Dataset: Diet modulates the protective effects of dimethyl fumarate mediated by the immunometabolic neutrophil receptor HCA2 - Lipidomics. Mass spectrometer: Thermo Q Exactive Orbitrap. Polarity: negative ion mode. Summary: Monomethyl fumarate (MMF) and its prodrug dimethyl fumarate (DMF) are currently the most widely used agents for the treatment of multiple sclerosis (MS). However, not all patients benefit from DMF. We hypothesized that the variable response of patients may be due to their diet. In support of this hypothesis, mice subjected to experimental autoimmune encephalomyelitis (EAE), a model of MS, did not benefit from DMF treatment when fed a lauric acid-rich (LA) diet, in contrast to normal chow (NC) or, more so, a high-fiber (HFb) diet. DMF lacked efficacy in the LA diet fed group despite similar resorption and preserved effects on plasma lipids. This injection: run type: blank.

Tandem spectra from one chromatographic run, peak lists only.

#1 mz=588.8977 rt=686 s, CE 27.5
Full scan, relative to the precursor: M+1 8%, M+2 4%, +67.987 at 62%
m/z	Int. (%)
293.5912	58
283.6338	54
256.3526	47
91.9774	100
91.9724	61
82.2907	42
79.8031	45
73.6487	44
63.9065	42
60.7101	44

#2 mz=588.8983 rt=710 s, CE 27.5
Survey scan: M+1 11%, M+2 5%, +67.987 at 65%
m/z	Int. (%)
100.2247	30
91.9788	38
91.9735	100
79.7243	27
67.5474	30

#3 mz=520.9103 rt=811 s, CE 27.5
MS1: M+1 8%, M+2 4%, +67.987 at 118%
m/z	Int. (%)
505.2216	60
487.4278	49
141.0599	41
124.8984	47
123.8313	48
91.9730	100
81.0165	43

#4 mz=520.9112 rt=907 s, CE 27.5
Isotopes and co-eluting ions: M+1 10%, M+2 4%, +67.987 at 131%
m/z	Int. (%)
441.0385	51
313.0145	47
195.1464	46
113.8945	45
112.9872	100
103.1043	39
91.9781	61
91.9735	84
61.0139	41

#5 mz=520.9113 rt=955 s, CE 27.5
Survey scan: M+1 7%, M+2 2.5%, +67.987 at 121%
m/z	Int. (%)
454.6829	54
278.4987	55
173.1505	53
142.5905	60
141.7236	54
106.5078	56
91.9731	100
66.4897	39
66.4553	41
58.5546	39
56.1632	39

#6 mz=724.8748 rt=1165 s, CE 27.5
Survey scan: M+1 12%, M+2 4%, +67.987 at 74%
m/z	Int. (%)
363.0736	50
333.3226	41
181.2150	45
122.0249	40
112.9867	44
91.9780	100

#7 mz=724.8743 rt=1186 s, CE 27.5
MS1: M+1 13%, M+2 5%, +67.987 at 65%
m/z	Int. (%)
287.2654	38
192.8782	39
112.9876	39
104.0574	35
91.9792	75
91.9733	100
68.9426	31
53.9641	29

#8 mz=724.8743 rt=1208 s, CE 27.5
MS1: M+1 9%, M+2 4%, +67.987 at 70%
m/z	Int. (%)
350.3200	30
288.7903	27
99.0237	29
97.9454	25
91.9767	100
85.9138	26
60.9200	22

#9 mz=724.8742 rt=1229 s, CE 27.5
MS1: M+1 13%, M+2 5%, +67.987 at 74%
m/z	Int. (%)
466.3418	32
464.3385	36
257.2078	33
225.7652	34
180.8543	32
128.8281	35
112.9871	34
91.9770	100

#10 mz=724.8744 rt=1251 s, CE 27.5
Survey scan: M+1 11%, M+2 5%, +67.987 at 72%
m/z	Int. (%)
588.1644	51
583.9960	66
402.4910	57
248.9592	54
167.9197	49
166.1896	49
91.9782	100
91.9722	86
80.0438	43

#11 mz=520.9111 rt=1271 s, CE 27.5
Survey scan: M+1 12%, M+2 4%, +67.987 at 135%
m/z	Int. (%)
149.1421	31
112.9871	100
91.9783	64
91.9728	69

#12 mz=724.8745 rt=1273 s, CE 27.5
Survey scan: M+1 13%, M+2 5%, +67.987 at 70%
m/z	Int. (%)
653.1411	27
514.5259	28
314.9797	29
91.9755	100

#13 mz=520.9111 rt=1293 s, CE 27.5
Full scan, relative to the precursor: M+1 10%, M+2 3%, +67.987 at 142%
m/z	Int. (%)
389.7041	34
193.0299	28
112.9871	100
91.9774	65
91.9725	37
57.0212	25

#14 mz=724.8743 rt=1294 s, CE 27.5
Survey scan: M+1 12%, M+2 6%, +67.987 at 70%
m/z	Int. (%)
193.0353	42
145.1477	43
143.9574	41
112.9870	44
91.9779	100
66.0532	39
62.0897	37

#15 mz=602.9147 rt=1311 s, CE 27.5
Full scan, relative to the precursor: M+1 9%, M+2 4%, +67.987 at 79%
m/z	Int. (%)
514.2409	39
220.5693	33
200.6801	33
135.7910	35
112.9872	43
108.2855	33
91.9733	100
76.3727	33
69.3481	30
68.8031	30
66.5001	34
64.7139	30
63.7373	33
61.2325	34

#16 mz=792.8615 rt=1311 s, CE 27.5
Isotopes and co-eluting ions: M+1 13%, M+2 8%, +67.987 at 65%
m/z	Int. (%)
628.0505	49
570.1218	49
188.8564	38
112.9867	70
91.9781	100
91.9722	99
73.0320	39
66.0242	37
60.0542	36

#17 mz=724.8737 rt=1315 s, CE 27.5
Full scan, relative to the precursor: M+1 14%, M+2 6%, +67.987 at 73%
m/z	Int. (%)
580.9771	32
273.9135	32
259.8091	27
246.9865	34
224.8561	29
112.9878	30
99.8886	28
94.0101	27
91.9735	100
82.1157	29

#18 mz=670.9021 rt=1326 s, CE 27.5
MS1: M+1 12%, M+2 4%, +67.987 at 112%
m/z	Int. (%)
375.1551	31
267.9838	31
237.0846	32
221.9634	33
110.0711	34
91.9750	100

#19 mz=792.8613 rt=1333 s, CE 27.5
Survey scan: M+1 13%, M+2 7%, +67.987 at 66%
m/z	Int. (%)
326.0048	39
302.6765	43
248.9602	70
201.9147	37
112.9870	100
91.9731	67

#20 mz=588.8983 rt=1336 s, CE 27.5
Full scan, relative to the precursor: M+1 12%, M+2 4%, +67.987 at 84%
m/z	Int. (%)
463.5676	26
248.9603	36
191.1798	22
149.9153	23
112.9868	100
91.9776	33
91.9729	28
74.0635	17

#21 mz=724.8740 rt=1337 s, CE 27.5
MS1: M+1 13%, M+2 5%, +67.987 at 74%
m/z	Int. (%)
595.1820	28
504.0680	35
471.4215	25
355.7434	26
269.7352	28
248.9606	31
112.9868	41
91.9747	100
75.9142	22

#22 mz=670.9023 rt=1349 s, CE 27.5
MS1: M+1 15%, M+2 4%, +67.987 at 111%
m/z	Int. (%)
321.1752	30
228.2657	31
165.9711	32
91.9742	100

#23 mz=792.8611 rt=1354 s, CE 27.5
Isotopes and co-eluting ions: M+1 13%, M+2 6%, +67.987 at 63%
m/z	Int. (%)
548.6176	47
248.9612	71
188.9324	42
112.9871	70
91.9740	100
60.8965	33

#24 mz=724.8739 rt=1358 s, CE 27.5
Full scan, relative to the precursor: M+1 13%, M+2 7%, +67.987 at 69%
m/z	Int. (%)
365.1713	29
294.2388	32
270.0020	31
248.9596	39
91.9736	100
90.9189	26

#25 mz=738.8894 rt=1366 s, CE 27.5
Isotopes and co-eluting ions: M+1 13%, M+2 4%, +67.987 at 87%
m/z	Int. (%)
711.4180	42
595.6779	44
387.3055	42
283.0508	39
248.9602	50
112.9870	42
91.9768	100

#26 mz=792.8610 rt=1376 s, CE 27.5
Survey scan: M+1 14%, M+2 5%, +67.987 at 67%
m/z	Int. (%)
788.0049	39
248.9603	84
180.9736	41
112.9873	78
91.9763	100
82.9593	35
59.0095	31

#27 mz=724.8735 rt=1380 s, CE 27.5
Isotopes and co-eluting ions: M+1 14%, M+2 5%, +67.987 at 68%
m/z	Int. (%)
674.9934	38
583.2037	24
510.3033	27
371.0152	24
248.9614	31
129.9609	24
112.9868	31
91.9749	100
90.9593	21
51.9025	20

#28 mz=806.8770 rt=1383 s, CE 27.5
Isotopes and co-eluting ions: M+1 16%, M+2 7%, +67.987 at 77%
m/z	Int. (%)
688.0797	53
604.5854	52
411.1201	43
395.6775	44
326.3078	47
112.9870	50
91.9764	100

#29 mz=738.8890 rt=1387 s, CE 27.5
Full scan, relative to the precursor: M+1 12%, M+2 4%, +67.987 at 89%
m/z	Int. (%)
694.3511	33
478.3831	39
466.7719	37
405.8904	28
306.9291	39
232.2727	31
187.0096	29
153.9158	29
129.0932	28
106.1316	28
94.0174	28
91.9735	100

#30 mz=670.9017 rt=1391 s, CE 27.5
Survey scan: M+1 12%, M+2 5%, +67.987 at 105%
m/z	Int. (%)
326.2674	37
204.7724	30
177.1205	31
112.9866	37
110.1493	28
91.9767	100
91.9716	33

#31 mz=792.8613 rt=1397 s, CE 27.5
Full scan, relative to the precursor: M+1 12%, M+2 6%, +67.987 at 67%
m/z	Int. (%)
248.9603	100
176.8273	45
112.9875	95
91.9780	91
91.9721	71

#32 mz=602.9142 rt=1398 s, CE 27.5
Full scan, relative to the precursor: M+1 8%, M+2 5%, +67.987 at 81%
m/z	Int. (%)
568.2152	48
546.7499	50
542.9983	44
310.1774	46
226.0390	45
152.0919	48
112.9874	77
91.9773	100
83.9412	40

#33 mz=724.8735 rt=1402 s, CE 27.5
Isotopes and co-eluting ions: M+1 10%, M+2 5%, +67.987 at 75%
m/z	Int. (%)
707.6412	33
248.9595	50
164.9446	30
156.0035	27
112.9871	67
91.9796	34
91.9742	100
57.9312	26

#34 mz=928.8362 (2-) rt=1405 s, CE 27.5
m/z	Int. (%)
912.8540	21
889.2056	20
741.0718	18
536.2850	17
491.2100	17
466.3649	18
384.9351	30
316.9469	77
248.9617	100
180.9741	26

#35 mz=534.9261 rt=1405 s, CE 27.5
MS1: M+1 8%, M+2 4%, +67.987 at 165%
m/z	Int. (%)
320.8031	41
283.5531	40
218.3704	36
165.5524	41
98.0049	38
91.9757	100
67.2161	32
61.8752	34
55.4276	28
54.8630	34

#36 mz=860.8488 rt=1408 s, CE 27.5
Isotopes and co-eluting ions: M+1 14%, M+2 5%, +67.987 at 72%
m/z	Int. (%)
763.8939	24
629.6465	26
316.9463	34
248.9596	43
180.9737	25
178.8569	19
112.9870	46
91.9756	100
61.0389	15

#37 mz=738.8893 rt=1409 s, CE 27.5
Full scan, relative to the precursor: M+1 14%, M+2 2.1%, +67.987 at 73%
m/z	Int. (%)
548.6124	25
506.7458	22
427.3592	25
411.7659	26
201.0914	20
112.9869	20
91.9756	100
85.9009	18
76.0755	18
52.0256	17

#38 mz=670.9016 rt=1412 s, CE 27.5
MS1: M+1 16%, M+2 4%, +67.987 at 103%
m/z	Int. (%)
629.4971	35
222.9525	38
112.9875	45
106.9165	33
91.9789	50
91.9726	100
73.0279	30

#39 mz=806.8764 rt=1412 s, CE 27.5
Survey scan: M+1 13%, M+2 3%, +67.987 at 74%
m/z	Int. (%)
530.4763	24
441.7833	25
396.7350	23
259.7671	23
248.9624	24
230.7715	21
211.9991	22
112.9871	23
91.9749	100

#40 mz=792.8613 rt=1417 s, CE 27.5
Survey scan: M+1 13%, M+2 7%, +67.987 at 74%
m/z	Int. (%)
734.8166	40
434.7626	33
275.2316	32
248.9614	70
112.9873	57
91.9729	100
69.9602	27

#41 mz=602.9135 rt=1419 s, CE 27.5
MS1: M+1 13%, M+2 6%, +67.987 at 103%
m/z	Int. (%)
426.1205	37
214.1128	34
180.9738	35
112.9869	100
91.9785	65
91.9729	59
88.9663	34

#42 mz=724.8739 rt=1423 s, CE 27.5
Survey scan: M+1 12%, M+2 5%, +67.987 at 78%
m/z	Int. (%)
260.9803	22
248.9610	34
180.9741	30
112.9872	53
91.9756	100

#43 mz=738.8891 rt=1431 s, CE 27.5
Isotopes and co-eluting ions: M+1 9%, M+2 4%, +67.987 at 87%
m/z	Int. (%)
725.2560	47
637.9877	44
230.9650	50
121.0929	38
114.0621	39
112.9871	90
91.9785	79
91.9732	100

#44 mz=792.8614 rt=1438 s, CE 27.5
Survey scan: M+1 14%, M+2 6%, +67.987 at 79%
m/z	Int. (%)
248.9604	84
180.9744	40
166.0779	27
112.9872	86
97.0059	24
91.9766	100
91.9711	45
64.0744	21

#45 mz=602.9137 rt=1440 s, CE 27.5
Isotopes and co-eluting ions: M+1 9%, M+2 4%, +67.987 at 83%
m/z	Int. (%)
563.2515	48
197.9922	37
175.9679	39
140.0389	36
112.9872	65
91.9786	64
91.9733	100
64.9843	33

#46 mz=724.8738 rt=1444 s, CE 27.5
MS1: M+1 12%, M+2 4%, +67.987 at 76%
m/z	Int. (%)
388.7176	35
360.7975	34
273.1395	32
112.9870	58
91.9798	47
91.9735	100

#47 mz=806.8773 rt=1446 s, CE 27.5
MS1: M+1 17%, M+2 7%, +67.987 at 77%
m/z	Int. (%)
519.3632	22
369.1555	26
309.1631	20
248.9614	27
183.7938	19
158.1509	20
154.9448	20
112.9870	37
91.9747	100

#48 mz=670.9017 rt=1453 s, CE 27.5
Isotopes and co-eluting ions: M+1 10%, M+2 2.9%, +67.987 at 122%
m/z	Int. (%)
112.9873	57
91.9780	100
91.9721	96
74.9757	37

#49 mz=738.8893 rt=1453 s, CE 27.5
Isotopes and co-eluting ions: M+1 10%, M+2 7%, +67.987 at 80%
m/z	Int. (%)
677.5673	60
524.2620	49
464.9311	50
313.7884	40
157.9638	46
112.9872	67
91.9760	100

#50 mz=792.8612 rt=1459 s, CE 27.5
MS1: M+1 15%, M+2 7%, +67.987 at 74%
m/z	Int. (%)
723.2823	27
438.2292	29
324.7977	23
289.7015	32
248.9610	75
198.0221	26
112.9874	70
93.9304	25
91.9758	100

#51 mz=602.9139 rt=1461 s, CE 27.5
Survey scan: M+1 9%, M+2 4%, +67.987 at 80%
m/z	Int. (%)
471.8207	47
112.9874	100
102.0285	42
91.9785	89
91.9732	95
56.9784	38

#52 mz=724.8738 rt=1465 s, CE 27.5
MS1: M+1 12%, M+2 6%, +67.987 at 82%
m/z	Int. (%)
618.7945	36
381.2198	29
248.9609	40
112.9871	54
104.8602	24
91.9736	100
66.9622	20

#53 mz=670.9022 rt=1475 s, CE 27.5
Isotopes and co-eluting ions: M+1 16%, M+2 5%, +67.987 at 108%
m/z	Int. (%)
623.2828	39
543.6459	42
311.8928	39
242.0951	44
229.0236	45
205.0510	45
112.9869	77
91.9732	100
87.0417	35

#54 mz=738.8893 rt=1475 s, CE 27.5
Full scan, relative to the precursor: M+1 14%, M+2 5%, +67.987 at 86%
m/z	Int. (%)
691.3019	33
678.7585	29
463.3347	29
445.8183	26
376.2067	33
172.0625	35
143.1756	25
112.9874	35
91.9752	100
60.9958	23

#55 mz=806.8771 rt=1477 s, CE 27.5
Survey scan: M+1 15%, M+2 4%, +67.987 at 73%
m/z	Int. (%)
116.1018	25
112.9873	42
91.9743	100
70.9502	19

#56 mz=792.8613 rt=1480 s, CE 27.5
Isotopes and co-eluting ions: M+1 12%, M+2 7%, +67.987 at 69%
m/z	Int. (%)
647.3819	32
551.8702	30
510.5230	28
451.2447	32
424.6697	34
394.8067	27
375.3553	31
316.9473	38
248.9606	58
112.9869	52
91.9740	100
62.0907	22

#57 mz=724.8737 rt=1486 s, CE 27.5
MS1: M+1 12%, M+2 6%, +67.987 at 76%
m/z	Int. (%)
302.9484	32
248.9619	30
210.9941	27
205.9443	27
126.1347	26
112.9874	72
104.1227	26
91.9767	100
77.9327	24
53.9069	23

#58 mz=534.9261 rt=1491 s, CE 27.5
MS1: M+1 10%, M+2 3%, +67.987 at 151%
m/z	Int. (%)
499.9699	48
451.9696	44
451.3968	40
369.9002	43
337.1290	35
321.2092	41
302.7835	39
127.1235	41
126.0779	38
112.9874	100
100.1153	35
91.9786	67
91.9733	82
79.0170	38

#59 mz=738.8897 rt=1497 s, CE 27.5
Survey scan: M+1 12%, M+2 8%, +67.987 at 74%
m/z	Int. (%)
521.9025	33
502.9034	33
395.0433	42
249.2830	34
248.9637	32
112.9875	46
108.8863	26
91.9787	37
91.9735	100
70.0687	26
62.9667	26

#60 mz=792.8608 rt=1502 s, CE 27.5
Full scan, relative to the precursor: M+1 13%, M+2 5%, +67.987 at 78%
m/z	Int. (%)
479.7448	34
345.9330	37
248.9604	63
194.9155	30
180.9738	56
112.9873	79
91.9744	100
64.0407	26
